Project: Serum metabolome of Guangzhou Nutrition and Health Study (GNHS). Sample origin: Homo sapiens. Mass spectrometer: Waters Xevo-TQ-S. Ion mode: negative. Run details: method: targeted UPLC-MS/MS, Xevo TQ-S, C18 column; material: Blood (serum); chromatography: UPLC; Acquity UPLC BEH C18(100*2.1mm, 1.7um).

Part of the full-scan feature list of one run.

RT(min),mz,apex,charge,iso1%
13.04,416.100,2.8e6,-,-
13.27,422.100,5.1e7,-,-
13.35,432.100,1.0e5,-,-
13.35,416.100,3.0e3,-,-
13.40,416.100,2.4e3,-,-
13.48,416.100,2.9e3,-,-
13.53,416.100,4.1e3,-,-
13.73,432.100,1.7e5,-,-
